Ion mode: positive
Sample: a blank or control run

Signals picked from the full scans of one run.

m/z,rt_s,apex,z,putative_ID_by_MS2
74.097,10,3.0e5,-,
97.040,12,4.9e5,-,
81.045,14,1.2e6,-,
193.002,14,3.5e5,-,
89.035,14,3.3e5,-,
122.097,14,1.9e5,-,
83.061,16,4.2e6,-,
129.077,18,6.8e5,-,C4H9N4O+
104.071,18,2.7e5,-,
102.128,20,1.7e5,-,
113.108,24,2.1e5,-,
88.051,28,3.3e5,-,
127.061,28,2.8e5,-,
117.066,28,1.8e5,-,
122.097,28,1.7e5,-,
83.061,30,4.2e6,1,
95.061,30,8.5e5,-,C5H7N2+
112.087,30,4.1e5,-,
88.113,30,2.7e5,-,
104.071,30,2.6e5,-,
130.159,30,2.2e5,-,
88.076,34,5.3e5,-,
113.108,34,2.6e5,-,
97.040,37,4.5e5,-,
81.045,41,1.2e6,-,
122.097,44,1.8e5,-,
83.061,52,3.7e6,-,
130.159,52,1.9e5,-,
88.076,53,5.6e5,-,
101.071,53,3.6e5,-,C4H9N2O+
89.035,53,3.5e5,-,
83.061,55,4.2e6,1,
113.108,55,2.7e5,-,
114.092,57,4.0e5,-,
130.159,57,2.2e5,-,
141.113,57,1.5e5,-,
144.982,57,1.4e5,-,
127.061,59,2.9e5,-,
88.113,59,2.9e5,-,
136.062,59,1.6e5,-,
122.097,61,1.8e5,-,
172.133,63,4.9e5,-,
124.087,63,3.3e5,-,C6H10N3+
125.071,63,1.8e5,-,
88.076,65,5.6e5,-,
88.051,65,3.2e5,-,
104.071,65,2.9e5,-,C4H10NO2+
97.040,67,4.6e5,-,
82.053,67,4.5e5,-,
81.045,69,1.1e6,-,
97.040,77,4.6e5,-,
114.092,85,4.2e5,-,
74.097,85,2.9e5,-,
88.113,85,2.7e5,-,
104.071,85,2.6e5,-,
125.071,85,1.8e5,-,
141.113,85,1.5e5,1,
118.086,87,2.8e6,-,
81.045,91,1.2e6,-,
95.061,91,8.7e5,-,C5H7N2+
113.108,91,4.2e5,-,
101.071,93,3.5e5,-,C4H9N2O+
554.175,97,1.0e6,1,
628.194,97,9.4e5,1,
371.101,97,4.0e5,1,
83.061,99,6.7e6,1,
702.212,99,8.4e5,1,
480.157,99,5.8e5,1,
776.231,99,5.5e5,1,
223.063,99,5.0e5,-,
82.053,99,4.5e5,1,
576.410,99,3.1e5,1,
463.130,99,3.1e5,1,
389.111,99,2.8e5,1,
297.082,99,2.7e5,-,
708.488,99,1.6e5,1,
406.138,99,1.4e5,-,
190.071,99,1.4e5,-,
850.250,101,2.8e5,1,
74.097,101,2.7e5,-,
620.436,101,2.6e5,1,
532.384,101,2.6e5,1,
488.358,101,2.3e5,1,
664.462,101,2.2e5,1,
444.331,101,2.1e5,1,
338.217,101,1.5e5,-,
400.305,101,1.4e5,-,
387.192,103,6.1e5,1,
404.219,103,3.7e5,1,
432.250,103,2.4e5,1,
296.206,105,3.2e5,-,C13H30NO6+
279.180,105,2.5e5,-,
309.227,105,1.6e5,-,
123.081,107,1.8e5,-,
228.196,107,1.7e5,1,
251.185,109,6.6e5,1,
97.040,109,4.5e5,-,
149.117,109,2.6e5,-,
163.133,109,1.4e5,-,
122.097,111,2.4e5,-,
135.102,111,2.3e5,-,
88.076,113,5.0e5,-,
244.190,113,1.6e5,-,
158.117,113,1.4e5,-,
141.102,115,6.0e5,-,C7H13N2O+
88.051,115,2.9e5,-,
193.143,115,1.6e5,-,
122.097,117,3.6e5,-,
166.097,117,2.0e5,-,
144.102,117,1.6e5,-,
247.166,119,9.9e5,1,
195.123,119,6.7e5,1,
192.159,119,3.2e5,1,C9H22NO3+
239.149,119,1.8e5,-,
124.087,121,6.3e5,1,C6H10N3+
113.108,121,4.4e5,-,
127.061,121,4.1e5,-,
125.071,121,2.1e5,-,
138.091,121,1.4e5,1,
99.056,121,1.4e5,-,
212.095,123,6.1e6,1,C7H18NO4S+
171.113,123,1.4e6,1,C8H15N2O2+
112.087,123,6.3e5,-,
104.071,123,5.5e5,-,
89.035,123,4.9e5,-,
88.051,123,3.7e5,-,
118.086,125,4.8e6,-,
129.077,125,9.6e5,-,C4H9N4O+
88.076,125,5.7e5,-,
114.092,125,5.3e5,-,
186.124,125,4.4e5,1,
101.071,125,4.4e5,-,C4H9N2O+
84.081,125,3.8e5,1,
88.113,125,2.4e5,-,
202.180,125,1.5e5,1,
83.061,127,4.8e6,1,
125.071,127,2.8e5,1,
117.066,127,2.1e5,-,
113.108,129,4.2e5,-,
208.154,129,1.8e5,1,
924.269,129,1.5e5,1,
151.096,130,1.7e5,1,
141.113,130,1.5e5,-,
104.071,132,4.0e5,-,
127.061,139,3.0e5,-,
141.113,139,1.6e5,-,
95.061,141,8.1e5,-,C5H7N2+
90.092,141,5.7e5,-,
88.051,143,3.2e5,-,
130.159,147,2.2e5,-,
114.092,149,4.1e5,-,
88.051,153,2.8e5,-,
122.097,153,2.1e5,-,
97.040,156,4.7e5,-,
89.035,158,3.4e5,-,
83.061,160,4.0e6,-,
88.051,160,3.2e5,-,
88.076,162,5.6e5,-,
113.108,169,3.7e5,-,
247.166,169,2.9e5,1,
127.061,169,2.6e5,-,
125.071,169,1.8e5,-,
95.061,170,8.0e5,-,C5H7N2+
124.087,170,3.7e5,-,C6H10N3+
144.982,170,1.7e5,-,
81.045,172,1.2e6,-,
202.180,172,1.6e5,-,C11H24NO2+
152.047,174,5.8e5,-,C6H11KNO+
112.087,174,4.5e5,-,
104.071,174,3.5e5,-,
127.062,174,3.4e5,-,
122.097,174,2.1e5,-,
82.053,178,4.3e5,-,
125.071,178,1.9e5,-,
101.071,180,4.9e5,1,C4H9N2O+
104.071,184,3.4e5,-,
84.064,186,2.4e5,-,
130.159,186,2.0e5,-,
114.092,188,4.4e5,-,C6H12NO+
113.108,188,3.5e5,-,
171.149,190,1.0e6,1,
112.087,190,4.0e5,-,
88.051,190,3.5e5,-,
90.092,192,4.8e5,-,
113.108,192,3.3e5,-,
88.076,194,5.5e5,-,
141.113,194,1.4e5,-,
97.040,198,4.2e5,-,
136.062,198,1.7e5,-,
81.045,204,1.2e6,-,
84.064,204,2.5e5,-,
112.087,206,3.3e5,-,
83.061,210,4.2e6,-,
81.045,210,1.2e6,-,
82.053,210,4.3e5,-,
113.108,210,3.6e5,-,
122.097,210,2.2e5,-,
88.113,210,1.8e5,-,
282.279,212,3.5e5,-,
130.159,212,2.2e5,-,
136.062,212,2.2e5,1,
89.035,216,4.0e5,-,
117.066,218,1.8e5,-,
104.071,222,3.3e5,-,
127.062,222,3.2e5,1,C4H7N4O+
84.064,224,2.4e5,-,
88.076,226,5.2e5,-,
172.133,226,5.0e5,-,
113.108,226,3.8e5,-,
88.051,226,3.3e5,-,
122.097,226,2.0e5,-,
125.071,226,1.9e5,-,
114.092,228,4.6e5,-,C6H12NO+
112.087,228,3.6e5,-,
117.066,228,1.9e5,-,
138.066,228,1.8e5,-,C6H8N3O+
88.113,230,1.9e5,-,
141.113,230,1.4e5,-,
97.040,236,4.7e5,-,
122.097,238,2.3e5,-,
113.108,240,3.7e5,-,
117.066,240,2.0e5,-,
81.045,242,1.1e6,1,
95.061,242,7.8e5,-,C5H7N2+
141.113,242,1.4e5,-,
90.092,245,4.8e5,-,
83.061,247,3.8e6,-,
88.051,249,3.6e5,-,
88.076,251,6.2e5,-,
89.035,251,4.6e5,-,
130.159,251,2.2e5,-,
88.113,251,2.0e5,-,
141.113,251,1.6e5,-,
122.097,254,2.2e5,-,
97.040,255,4.7e5,-,
84.064,255,2.3e5,-,
144.982,257,1.8e5,-,
118.086,260,4.2e6,-,
104.071,260,4.2e5,-,
124.087,260,3.4e5,-,C6H10N3+
112.087,262,5.5e5,-,
127.061,262,3.6e5,-,
130.159,262,2.2e5,-,
117.066,262,2.1e5,1,
95.061,263,8.2e5,-,C5H7N2+
83.061,265,3.9e6,1,
88.113,265,2.2e5,-,
104.071,267,4.3e5,-,
88.076,269,6.1e5,-,
113.108,269,4.0e5,-,
102.128,269,1.6e5,-,
112.087,271,5.2e5,-,
117.066,271,2.1e5,-,
127.062,277,2.9e5,-,
125.071,277,1.7e5,-,
83.061,279,3.5e6,1,
129.077,279,9.2e5,1,C4H9N4O+
141.113,279,1.6e5,-,
114.092,281,3.7e5,-,
122.097,281,2.4e5,-,
81.045,285,1.0e6,-,
90.092,285,5.5e5,-,
112.087,285,5.3e5,-,
82.053,285,3.5e5,-,
101.071,285,3.3e5,-,C4H9N2O+
88.113,285,2.3e5,-,
113.108,289,3.8e5,-,
114.092,291,4.7e5,-,
88.076,293,5.8e5,-,
83.061,295,4.0e6,-,
114.092,299,4.5e5,-,
152.047,303,6.3e5,-,C6H11KNO+
112.087,303,5.4e5,-,
88.051,303,3.6e5,1,
117.066,303,2.1e5,-,
84.064,303,2.0e5,-,
88.113,305,2.1e5,-,
88.076,307,5.9e5,-,
113.108,307,3.9e5,-,
141.113,309,1.7e5,-,
90.092,313,5.6e5,-,
97.040,313,4.2e5,-,
122.097,313,2.4e5,-,
83.061,321,3.7e6,1,
104.071,321,4.7e5,-,
117.066,321,2.0e5,-,
118.086,324,4.5e6,1,
88.076,326,6.0e5,-,
104.071,332,4.1e5,-,
122.097,332,2.6e5,-,
101.071,334,2.8e5,-,C4H9N2O+
113.108,336,3.8e5,-,
141.113,336,1.9e5,-,
83.061,338,3.8e6,1,
117.066,338,2.3e5,-,
104.071,340,4.4e5,-,
130.159,340,2.5e5,-,
97.040,342,4.4e5,-,
118.086,344,4.6e6,-,
154.044,344,2.2e5,-,
88.051,346,3.5e5,1,
117.066,346,2.1e5,1,
127.062,348,2.6e5,-,
130.159,350,2.9e5,-,
122.081,352,4.7e5,1,
113.108,352,3.9e5,-,
117.066,354,2.2e5,-,
125.071,354,1.5e5,-,
112.087,356,5.2e5,-,
97.040,358,4.2e5,-,
74.097,358,3.4e5,-,
122.097,358,2.9e5,-,
130.159,358,2.6e5,-,
101.071,362,2.6e5,-,
89.035,364,6.4e5,-,
104.071,364,4.6e5,-,
113.108,364,3.8e5,-,
88.051,364,3.4e5,-,
127.061,364,2.6e5,-,
125.071,364,1.6e5,-,
83.061,366,3.3e6,1,
88.076,366,6.4e5,-,
102.128,366,1.8e5,-,
81.045,372,9.6e5,-,
84.064,372,1.9e5,-,
122.097,378,2.8e5,-,
118.086,380,4.3e6,-,
124.087,380,2.9e5,-,
101.071,380,2.5e5,-,C4H9N2O+
141.113,382,1.9e5,-,
88.113,384,2.4e5,-,
118.086,388,4.4e6,-,
88.076,388,7.0e5,-,
114.092,388,5.3e5,-,
104.071,388,4.0e5,-,
130.159,388,2.5e5,-,
95.061,392,6.5e5,-,C5H7N2+
83.061,394,3.3e6,-,
97.040,394,4.0e5,-,
88.113,394,2.5e5,-,
112.087,396,5.0e5,-,
88.076,404,6.6e5,-,
104.071,404,4.3e5,-,
113.108,408,4.9e5,-,
89.035,410,5.6e5,-,
130.159,410,2.3e5,-,
157.133,412,1.4e5,1,
83.061,414,3.4e6,-,
88.113,414,3.0e5,-,
104.071,416,3.9e5,-,
122.097,416,2.9e5,-,
82.053,416,2.5e5,-,
124.087,418,2.7e5,-,
127.062,418,2.1e5,-,
117.066,420,2.5e5,-,
151.096,420,1.4e5,-,
90.092,422,6.7e5,-,
104.071,426,3.7e5,-,
130.159,426,2.5e5,-,
84.064,426,1.9e5,-,
113.108,430,4.8e5,1,
97.040,430,3.9e5,-,
101.071,430,2.2e5,-,C4H9N2O+
118.086,432,3.8e6,-,
114.092,432,4.9e5,-,
88.076,434,6.5e5,-,
130.159,434,2.3e5,-,
83.061,436,3.2e6,-,
102.128,436,2.7e5,-,
129.077,442,5.2e5,-,C4H9N4O+
102.128,442,3.3e5,1,
88.113,442,2.5e5,-,
234.077,442,2.4e5,-,
117.066,442,2.1e5,-,
141.113,442,2.1e5,-,
101.071,444,2.2e5,-,C4H9N2O+
130.159,454,2.3e5,-,
90.092,462,6.6e5,-,
88.076,462,6.6e5,-,C4H10NO+
102.128,462,2.4e5,-,
127.123,462,1.8e5,1,
141.113,464,2.1e5,-,
83.061,470,2.5e6,-,
95.061,470,5.5e5,-,C5H7N2+
88.051,470,2.4e5,-,
122.097,474,3.2e5,-,
141.113,474,2.3e5,-,
157.133,474,2.2e5,1,
83.061,476,2.8e6,-,
113.108,480,7.9e5,1,C6H13N2+
88.076,480,6.3e5,-,
114.092,480,5.2e5,-,C6H12NO+
130.159,481,2.1e5,-,
88.113,484,6.0e5,1,
89.035,484,3.2e5,-,
88.051,484,2.4e5,-,
112.087,488,4.6e5,-,
101.071,490,2.0e5,-,C4H9N2O+
95.061,492,5.3e5,-,C5H7N2+
112.087,494,4.8e5,-,
